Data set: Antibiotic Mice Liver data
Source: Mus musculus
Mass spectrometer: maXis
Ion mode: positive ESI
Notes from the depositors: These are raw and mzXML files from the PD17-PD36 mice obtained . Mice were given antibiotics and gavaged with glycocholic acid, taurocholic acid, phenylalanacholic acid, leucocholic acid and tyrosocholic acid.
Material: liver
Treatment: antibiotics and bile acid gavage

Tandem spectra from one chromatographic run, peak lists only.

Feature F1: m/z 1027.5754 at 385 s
strong (>30%): 502.2905 526.2920
medium (5-30%): 184.0762 287.2411 361.2750 385.2781 484.2856 503.3021 508.2834 509.2859 524.2771 525.2918 527.2939
weak (<5%): 198.0519 216.0662 361.2262 386.2809 521.3362 528.3033 545.3140 546.2956 568.3417

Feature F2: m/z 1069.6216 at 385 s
strong (>30%): 184.0733 544.3365 568.3394
medium (5-30%): 185.0775 361.2691 385.2796 502.2871 503.2858 520.3329 526.2938 542.3202 545.3417 566.3211 568.2709 569.3407 570.3470
weak (<5%): 104.1054 508.2751 524.2521 524.2811 527.3084 548.2682

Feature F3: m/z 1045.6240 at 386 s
strong (>30%): 184.0728 502.2991 520.3354 521.3413 542.3123 544.3387
medium (5-30%): 84.0478 86.0904 104.1090 185.0785 204.0868 385.2634 503.2905 522.3342 525.2744 543.3246 545.3389 546.3621 548.2672 568.3407 590.2761
weak (<5%): 658.2022

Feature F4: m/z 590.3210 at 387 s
strong (>30%): 104.1055 531.2474 532.2516
medium (5-30%): 86.0951 105.1098 146.9832 176.9894 184.0753 503.1991 533.2551
weak (<5%): 77.0370 91.0549 146.0981 181.0335 223.1427 240.0852 296.0557 335.0184 352.2827 407.2513 487.2261 488.2261

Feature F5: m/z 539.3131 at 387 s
strong (>30%): 104.1061 184.0728 483.2477
medium (5-30%): 146.9814 473.2075 484.2549 502.3264
weak (<5%): 86.0952 105.1079 240.1014 337.2727 338.2716 439.2177 443.1851 483.1697 484.3001 499.2204 502.2682 503.3310 520.3440 526.3215 539.3132

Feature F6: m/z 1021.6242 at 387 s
strong (>30%): 184.0724 520.3378
medium (5-30%): 120.0815 502.3320 520.2330 521.3376 522.3365 544.3354 568.3405
weak (<5%): 86.0811 129.1018 130.0205 266.1297 447.2562 568.2885 630.2759 632.2891

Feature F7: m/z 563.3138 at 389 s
strong (>30%): 104.1062 507.2467
medium (5-30%): 146.9825 184.0742 240.1020 526.3226
weak (<5%): 131.0863 185.0749 216.1884 300.0386 337.2768 361.2802 463.1830 474.2162 479.2052 502.3435 508.2469 520.3448 521.3430 526.2562 533.7473 544.3495

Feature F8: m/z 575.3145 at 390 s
strong (>30%): 313.2716
medium (5-30%): 104.1050 155.0118 184.0743 314.2722
weak (<5%): 105.1123 110.1018 137.1358 171.1177 173.0061 186.0103 239.2339 315.2862 317.0678 335.0789 387.2899 388.2832 393.2259 503.1865 520.3320 545.3420 550.3275

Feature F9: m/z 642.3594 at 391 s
strong (>30%): 188.0902 339.2881 340.2915
medium (5-30%): 104.1091 106.0661 122.0599 134.0632 140.0722 151.0810 152.0714 184.0700 189.0926 206.1014 220.0375 221.0428 265.2522 294.0770 363.2961 480.3057 540.3060 558.3089 559.3190

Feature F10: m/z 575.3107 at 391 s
strong (>30%): 313.2725
medium (5-30%): 104.1055 155.0082 184.0718 314.2744 335.0699
weak (<5%): 98.9838 135.1222 173.0210 184.0397 185.0743 186.0761 187.1445 201.1638 239.2377 261.0370 313.2034 315.2732 317.0616 387.2895 393.2378 537.2702

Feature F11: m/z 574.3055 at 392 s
strong (>30%): 184.0727 313.2724
medium (5-30%): 98.9846 104.1063 124.9974 155.0100 185.0775 186.0794 239.2387 314.2745
weak (<5%): 86.0923 88.0405 95.0830 107.0888 109.1016 156.0139 173.0209 185.0419 187.0772 261.0309 315.2752 387.2913

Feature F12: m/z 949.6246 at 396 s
strong (>30%): 184.0731 496.3384
medium (5-30%): 454.2901 497.3419
weak (<5%): 103.0737 104.1077 120.0782 146.0770 159.0898 173.1271 185.0767 288.0946 313.2847 436.2982 497.2712 498.2554 498.3092 518.3274 546.3455 669.3696 879.9043 916.4370

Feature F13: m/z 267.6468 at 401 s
strong (>30%): 104.1061 184.0703
medium (5-30%): 105.1165 109.0992 112.9900 131.0021 136.9302 151.9166 154.9404 162.9448 163.0246 172.9478 180.9613 186.0785 190.9631 196.9635 198.9632 200.9726 210.9644 213.9572 216.9762 228.9811

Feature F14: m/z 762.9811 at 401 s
strong (>30%): 104.1066
medium (5-30%): 105.1084 184.0741 496.3386 515.3034 518.3193 762.9812
weak (<5%): 106.0132 243.1457 478.3247 515.8170

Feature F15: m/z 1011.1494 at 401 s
strong (>30%): 104.1067 496.3416 518.3198
medium (5-30%): 459.2365 497.3487 498.3411 518.2526 519.3302 534.2909 599.4225 1011.1389
weak (<5%): 105.1153 106.1080 130.0600 184.0744 291.2378 498.2496 991.7190

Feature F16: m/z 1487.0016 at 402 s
strong (>30%): 496.3399 991.6702 992.6761
medium (5-30%): 497.3386 993.6801 1487.0082
weak (<5%): 498.3705 991.5724 994.6831

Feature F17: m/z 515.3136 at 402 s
strong (>30%): 104.1062 459.2465
medium (5-30%): 105.1101 146.9814 240.0953 313.2726 460.2521 478.3254
weak (<5%): 86.0955 184.0670 257.2461 314.0697 314.2760 419.2546 437.1931 449.1866 467.2020 475.2057 478.2517 479.2721 479.3212 515.3094

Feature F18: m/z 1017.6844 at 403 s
strong (>30%): 184.0727 496.3387 518.3207 522.3573 1017.6892
medium (5-30%): 104.1062 185.0758 478.3209 497.3391 498.3459 519.3197 520.3322 523.3563 1013.6465 1014.6415 1015.6578
weak (<5%): 459.2398 496.2493 521.3420 524.3572 536.3640 625.4442

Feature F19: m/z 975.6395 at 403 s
strong (>30%): 496.3385 497.3428
medium (5-30%): 104.1062 184.0721 498.3469
weak (<5%): 101.0692 129.1030 130.0659 136.0728 156.0801 159.0792 184.0490 186.0775 199.0708 243.1285 245.1365 297.1510 459.2525 478.2418 478.3325 496.2696 518.3177

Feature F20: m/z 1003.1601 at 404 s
strong (>30%): 522.3572
medium (5-30%): 104.1084 184.0738 480.3073 496.3304 497.3354 518.3164 519.3281 520.3506 523.3555 527.3818
weak (<5%): 136.0726 196.0646 198.1112 340.2927 366.1295 498.3491 504.3280 521.3414 522.2639 522.4928 526.3120

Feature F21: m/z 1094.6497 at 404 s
strong (>30%): 184.0730 496.3403
medium (5-30%): 104.1066 213.1191 279.1596 358.1812 479.3185 497.3461 518.3188 519.3236 520.3161 522.3556 523.3539 544.3347 545.3377 546.3555 547.3696 568.3474 569.3147 843.5096

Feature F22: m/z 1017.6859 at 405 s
strong (>30%): 184.0732 496.3381 522.3550
medium (5-30%): 104.1041 185.0770 497.3437 498.3340 523.3577 524.3606 544.3434 1017.6793
weak (<5%): 199.0336 478.3304 479.3446 480.3093 496.2713 504.3244 510.3576 518.3203 520.3368 522.2670 536.3569

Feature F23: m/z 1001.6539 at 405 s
strong (>30%): 184.0720 522.3549 523.3564
medium (5-30%): 185.0770 524.3632
weak (<5%): 104.1091 159.0946 186.0751 496.3406 504.3475 518.3224 519.3207 520.3475 521.3331 522.2159 544.3353

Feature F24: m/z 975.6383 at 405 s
strong (>30%): 496.3375 497.3401
medium (5-30%): 104.1043 106.1092 171.1103 184.0708 522.3609 544.3376
weak (<5%): 147.0883 200.1384 252.1028 323.1259 366.1356 415.1618 478.3371 498.3534 501.7630 504.3474 523.3487 555.3378 570.3512 592.3188

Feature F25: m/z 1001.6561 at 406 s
strong (>30%): 184.0739 522.3513
medium (5-30%): 87.1018 104.1061 136.0747 184.0275 185.0812 210.0784 243.1328 277.2027 279.1693 333.1611 335.1824 415.1731 478.3265 496.3352 502.2992 518.3348 522.2709 523.3575 546.3467 892.7366

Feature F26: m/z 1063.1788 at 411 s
strong (>30%): 104.1055 522.3548 544.3358
medium (5-30%): 130.0609 184.0724 332.0979 522.3082 523.3650 524.3552 544.2582 545.3376 546.3336

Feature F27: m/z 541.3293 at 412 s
strong (>30%): 104.1064 485.2631
medium (5-30%): 105.1110 146.9795 184.0707 339.2875 486.2750 504.2743 504.3410
weak (<5%): 86.0961 123.1116 210.0822 240.0979 258.1165 314.0670 340.2977 441.2329 475.2211 485.1852 501.2266 505.3501 511.8001

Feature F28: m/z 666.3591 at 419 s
strong (>30%): 622.0341
medium (5-30%): 104.1096 174.0542 184.0766 204.2002 229.0932 246.0983 275.0033 361.2773 443.2461 461.2700 556.2628 623.0425 630.3480 666.3499

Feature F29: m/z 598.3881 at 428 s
strong (>30%): 341.3053
medium (5-30%): 98.9831 155.0110 184.0704 261.0384 342.2974
weak (<5%): 95.0852 97.0964 109.0218 123.1229 145.0553 155.1732 173.0234 179.1750 185.0808 267.2677 285.2805 317.0623 323.0213 335.0694 491.1471

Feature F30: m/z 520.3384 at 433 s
strong (>30%): 184.0741
medium (5-30%): 104.1029 125.0024 185.0773
weak (<5%): 127.1498 183.9770 258.1093 268.8038 373.0021 477.2226 504.3114

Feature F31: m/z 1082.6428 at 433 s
strong (>30%): 341.3024 482.3268
medium (5-30%): 342.3079 343.3109 464.3079 483.3210 484.3324
weak (<5%): 142.0260 184.0656 204.0907 216.0676 245.1372 317.1431 338.1350 465.3065 482.2335 749.3829 1032.3237

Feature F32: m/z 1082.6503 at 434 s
strong (>30%): 482.3244
medium (5-30%): 341.3033 421.2768 464.3128 465.3223 482.2828 483.3251 484.3280
weak (<5%): 184.0366 184.0588 198.0546 467.2553 584.3229 795.4776 949.4633

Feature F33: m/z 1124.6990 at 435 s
strong (>30%): 184.0724 524.3726 525.3755
medium (5-30%): 104.1076 185.0766 341.3094 508.2965 526.3118 526.3818 546.3571
weak (<5%): 886.4030

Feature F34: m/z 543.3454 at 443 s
strong (>30%): 104.1060 487.2779
medium (5-30%): 86.0980 146.9844 184.0731 506.3614
weak (<5%): 84.0799 105.1085 185.0769 240.1020 341.3029 342.3076 465.2293 487.1409 487.2060 488.2675 488.3183 503.2435 506.2706 507.3652 513.8040 524.3760

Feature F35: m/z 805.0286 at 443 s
strong (>30%): 104.1058 184.0739 546.3542
medium (5-30%): 184.0474 524.3729 547.3541
weak (<5%): 506.3561 802.6166

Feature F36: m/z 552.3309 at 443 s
strong (>30%): 184.0729 524.3745
medium (5-30%): 104.1068 125.0004 185.0743 282.0024 300.0170 314.0185 506.3573 507.3625 522.2635 524.2491 525.3700
weak (<5%): 86.0957 127.0036 140.0716 240.0908 316.0273 324.0471 341.3008 344.0179 526.2780

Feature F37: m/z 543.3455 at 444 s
strong (>30%): 104.1059 487.2782
medium (5-30%): 105.1086 146.9817 184.0737 488.2989 506.3706
weak (<5%): 86.0972 124.9999 225.9894 314.0603 341.3017 342.3067 485.2608 488.2387 503.2461 524.3551 526.3348 543.3420

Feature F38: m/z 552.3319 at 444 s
strong (>30%): 184.0733
medium (5-30%): 104.1085 105.1145 184.0391 185.0780 254.9423 282.0062 314.0314 316.0244 506.3523 507.3463 524.3668 525.3776 526.2607
weak (<5%): 223.9897 278.0220 285.9503 286.0148 300.0171 489.2800 521.2615 524.2513

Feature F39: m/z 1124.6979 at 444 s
strong (>30%): 524.3708
medium (5-30%): 104.1063 525.3746 526.3658 526.4034 546.3550
weak (<5%): 105.1092 506.3582 522.3439 524.2365 547.3264 1005.5858

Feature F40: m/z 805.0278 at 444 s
strong (>30%): 184.0712
medium (5-30%): 104.1056 546.3585
weak (<5%): 104.0775 105.1088 364.3070 370.2785 487.2768 547.3496 547.3818 795.9335

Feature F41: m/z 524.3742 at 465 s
strong (>30%): 184.0730
medium (5-30%): 86.0803 104.1088 124.9987 185.0764
weak (<5%): 86.0955 89.0592 135.0989 173.0033 199.0400 244.8945 368.0141 522.3604

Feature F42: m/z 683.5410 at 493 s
strong (>30%): 353.2646
medium (5-30%): 184.0671 343.1924 351.2251 354.2720 379.2946
weak (<5%): 104.1039 155.0093 216.9162 343.1101 368.1905

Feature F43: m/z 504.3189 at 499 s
strong (>30%): 319.1135 375.1724
medium (5-30%): 263.0479 264.0422 320.1151 325.1913 375.1162 376.1691 432.2346 487.2972
weak (<5%): 227.0324 394.1878 431.2221

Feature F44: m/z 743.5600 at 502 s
strong (>30%): 184.0736 743.5711
medium (5-30%): 86.0952 164.0128 195.0694 263.2457 265.2712 340.2940 385.1742 387.1756 601.5100 684.4735 703.5019
weak (<5%): 186.1300 333.1313

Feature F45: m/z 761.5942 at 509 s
strong (>30%): 184.0726 623.5009
medium (5-30%): 109.1024 185.0778 621.4833 624.5070
weak (<5%): 81.0717 97.0363 107.0852 118.0724 125.0024 135.0076 137.1325 201.1586 239.2218 284.2679 313.2666 354.2922 369.1924 370.2542 623.4107 625.5135

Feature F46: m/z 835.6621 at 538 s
strong (>30%): 184.0732
medium (5-30%): 145.0729 184.0390 187.1539 207.9987 283.0201 385.2624 577.5181 650.5778 651.5372 652.6002 776.5428 833.6316
weak (<5%): 146.9817 152.1217 190.1017 209.9994 415.1974 546.3289

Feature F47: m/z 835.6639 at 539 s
strong (>30%): 184.0707
medium (5-30%): 146.9820 185.0724 207.9987 269.0046 283.0209 650.5851 655.6183 774.5776 776.5850 777.6106 835.6584
weak (<5%): 135.1234 264.2036 417.2263 775.5908 833.6044

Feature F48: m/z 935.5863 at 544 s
strong (>30%): 305.9814
medium (5-30%): 104.1109 184.0746 185.0803 206.0564 264.2656 265.9860 267.9897 283.9921 288.9767 290.9886 306.9813 309.1719 627.4891 627.5489 933.5960 935.5836

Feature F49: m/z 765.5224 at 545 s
strong (>30%): 184.0708
medium (5-30%): 185.0753 239.2356 623.5061 624.5193
weak (<5%): 91.0556 105.0747 120.0934 125.0025 164.0071 173.1232 182.0219 455.4095 625.5323 627.5328 692.3066

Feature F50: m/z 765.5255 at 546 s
strong (>30%): 184.0720
medium (5-30%): 95.0842 107.0837 185.0760 201.1610 623.5125 624.5206 625.5179
weak (<5%): 132.0911 147.1142 163.1528 165.1667 173.1235 175.1219 199.1516 313.2843 354.2838 367.2767 422.2641

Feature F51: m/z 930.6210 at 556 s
strong (>30%): 283.9975 305.9812
medium (5-30%): 89.0324 104.1078 184.0742 265.9888 266.9962 268.0070 269.0086 285.0011 286.0631 303.9881 304.0708 321.0147 472.1369 623.4945 624.5089 625.4843 625.5286 626.5266 628.5482 629.5345

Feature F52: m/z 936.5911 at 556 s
strong (>30%): 305.9770
medium (5-30%): 127.0552 163.1149 184.0729 206.0578 253.1212 267.9987 284.0006 284.9991 303.9907 306.9823 366.9128 633.6270 658.3787 788.5323

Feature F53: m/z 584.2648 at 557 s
strong (>30%): 286.1346 299.1383
medium (5-30%): 123.1219 227.1136 271.0950 287.1336 296.1808 298.1345 300.1459 336.9508 584.2670
weak (<5%): 251.0925 303.1562

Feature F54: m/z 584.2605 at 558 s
strong (>30%): 299.1378
medium (5-30%): 271.1104 286.1307 287.1320 300.1392
weak (<5%): 211.0828 213.1001 227.0935 227.1179 253.1298 268.1220 269.1039 270.1089 271.1435 282.2753 284.1089 285.1175 297.1218 301.1414 450.2075 453.2238 584.2633

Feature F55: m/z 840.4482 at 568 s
strong (>30%): 184.0732 313.2744
medium (5-30%): 185.0876 186.0781 189.1601 219.0136 245.2271 285.0001 315.2845 337.2754 471.1206 535.3409 599.5068 600.4728

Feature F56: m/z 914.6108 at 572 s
strong (>30%): 283.9978
medium (5-30%): 184.0733 266.9954 267.9997 282.0022 283.0178 284.9984 305.9799 306.9842 630.6103
weak (<5%): 104.1053 265.9878 269.0049 285.9963 310.0190 612.6031 628.5995 631.6193 641.3674 877.5848 896.6148 910.5623

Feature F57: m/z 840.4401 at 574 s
strong (>30%): 184.0721
medium (5-30%): 45.9770 96.0924 123.1177 146.9837 185.0817 247.1143 274.8965 284.0060 314.2756 401.1427 455.0744 599.5071 838.7352

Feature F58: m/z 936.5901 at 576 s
strong (>30%): 305.9796
medium (5-30%): 104.1052 164.0057 189.0930 206.0679 268.9607 283.0168 283.9663 283.9911 306.9753 322.0039 550.3199 627.5433 629.5427 745.4808 933.5903
weak (<5%): 181.1076

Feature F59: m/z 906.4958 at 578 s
strong (>30%): 268.0056 283.9988 305.9799 627.5357
medium (5-30%): 104.1069 135.1221 184.0729 203.1782 266.9983 269.2261 283.0232 341.2966 562.2559 579.5301 599.4984 600.5150 602.5508 603.5342 624.5079 628.5364 629.5358 630.5378

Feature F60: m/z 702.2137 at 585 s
strong (>30%): 223.0623 285.0115 299.0613 355.0684 356.0702 359.0282
medium (5-30%): 149.0431 167.0539 184.0727 224.0662 225.0451 281.0508 297.0817 300.0617 341.0220 355.0347 357.0623 360.0291 371.0992 373.0955 429.0899 430.0901
